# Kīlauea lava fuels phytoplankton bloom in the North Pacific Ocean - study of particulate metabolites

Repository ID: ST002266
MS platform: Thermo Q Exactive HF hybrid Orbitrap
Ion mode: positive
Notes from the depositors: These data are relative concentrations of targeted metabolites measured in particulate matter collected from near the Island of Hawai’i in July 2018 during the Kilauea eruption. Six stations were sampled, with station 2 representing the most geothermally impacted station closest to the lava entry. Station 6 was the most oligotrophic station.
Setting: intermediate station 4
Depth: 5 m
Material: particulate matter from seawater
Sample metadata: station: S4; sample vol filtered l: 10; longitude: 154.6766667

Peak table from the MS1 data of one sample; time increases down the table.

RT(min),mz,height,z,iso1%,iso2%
6.80,111.021,6.1e5,-,-,-
6.80,102.026,4.1e4,-,-,-
6.81,120.024,1.5e5,-,-,-
6.82,231.143,4.2e4,-,-,-
6.82,420.296,7.5e4,-,-,-
6.82,187.097,6.2e4,-,-,-
6.83,127.076,1.2e5,-,-,-
6.83,243.159,8.1e4,-,-,-
6.83,265.141,7.4e4,-,-,-
6.83,169.009,7.0e4,-,-,-
6.83,260.186,6.3e4,-,-,-
6.84,169.086,1.6e5,-,-,-
6.84,156.991,2.5e5,-,-,-
6.84,171.006,2.3e5,-,-,-
6.85,307.118,1.2e5,-,-,-
6.85,171.101,3.9e4,-,-,-
6.86,197.020,4.6e4,-,-,-
6.87,102.042,4.7e4,-,-,-
6.89,99.014,5.4e4,-,-,-
6.90,470.296,1.6e5,1,24,-
6.91,134.090,9.3e4,-,-,-
6.91,116.144,5.8e4,-,-,-
6.91,185.965,4.0e4,-,-,-
6.91,111.021,7.1e5,-,-,-
6.92,133.084,1.1e5,-,-,-
6.92,135.097,5.5e4,-,-,-
6.92,301.179,4.3e4,-,-,-
6.92,302.185,4.1e4,-,-,-
6.92,111.021,7.1e5,-,-,-
6.92,156.991,3.0e5,-,-,-
6.92,111.522,8.1e4,-,-,-
6.92,102.042,4.9e4,-,-,-
6.93,95.050,3.5e5,-,-,-
6.93,99.014,4.1e4,-,-,-
6.95,149.023,3.1e5,-,-,-
6.95,95.050,3.6e5,-,-,-
6.96,163.075,1.1e5,-,-,-
6.96,222.590,5.1e4,-,-,-
6.96,111.538,4.8e4,-,-,-
6.96,261.110,6.5e4,-,-,-
6.96,518.891,4.8e4,2,64,-
6.97,169.009,7.0e4,-,-,-
6.97,188.563,2.1e5,-,-,-
6.98,227.128,8.9e4,-,-,-
6.99,125.038,2.7e5,-,-,-
6.99,396.802,5.8e4,-,-,-
6.99,180.574,4.2e4,-,-,-
6.99,343.212,3.9e4,-,-,-
6.99,188.563,1.9e5,-,-,-
7.00,124.042,2.3e5,-,-,-
7.00,124.045,7.8e4,-,-,-
7.01,171.035,7.0e5,-,-,-
7.01,99.014,4.7e4,-,-,-
7.02,513.325,1.6e5,-,-,-
7.02,418.280,5.0e4,-,-,-
7.02,246.170,5.1e4,-,-,-
7.03,514.322,1.9e5,1,25,-
7.03,156.991,2.2e5,-,-,-
7.03,413.289,5.4e4,-,-,-
7.03,222.590,4.2e4,-,-,-
7.04,192.138,1.0e5,-,-,-
7.04,502.301,6.2e4,-,-,-
7.05,99.014,4.2e4,-,-,-
7.05,188.563,2.0e5,-,-,-
7.08,157.085,3.9e4,-,-,-
7.08,261.110,1.2e5,-,-,-
7.08,239.128,1.1e5,-,-,-
7.08,99.014,6.1e4,-,-,-
7.09,124.043,2.1e5,-,-,-
7.09,141.983,7.8e4,-,-,-
7.09,246.243,1.0e5,-,-,-
7.09,169.009,5.9e4,-,-,-
7.11,111.021,6.7e5,-,-,-
7.11,156.991,3.0e5,-,-,-
7.11,456.275,4.7e5,1,28,-
7.11,222.588,6.4e4,-,-,-
7.11,195.138,4.1e4,-,-,-
7.12,297.206,5.4e4,-,-,-
7.13,157.086,4.1e4,-,-,-
7.13,99.014,5.1e4,-,-,-
7.14,156.991,3.1e5,-,-,-
7.14,558.349,1.8e5,1,27,-
7.15,111.021,8.3e5,-,-,-
7.15,229.144,7.6e4,-,-,-
7.15,111.522,7.5e4,-,-,-
7.15,223.138,7.0e4,-,-,-
7.16,148.106,8.2e4,-,-,-
7.18,111.021,7.3e5,-,-,-
7.18,95.048,5.1e4,-,-,-
7.19,102.041,5.7e4,-,-,-
7.19,315.158,4.2e4,-,-,-
7.20,312.217,5.8e4,-,-,-
7.20,102.042,5.3e4,-,-,-
7.21,637.308,2.1e5,1,32,-
7.21,124.044,8.9e4,-,-,-
7.21,557.351,7.0e4,-,-,-
7.22,111.538,5.8e4,-,-,-
7.22,453.344,3.9e4,-,-,-
7.22,188.563,1.9e5,-,-,-
7.23,602.375,1.1e5,1,33,-
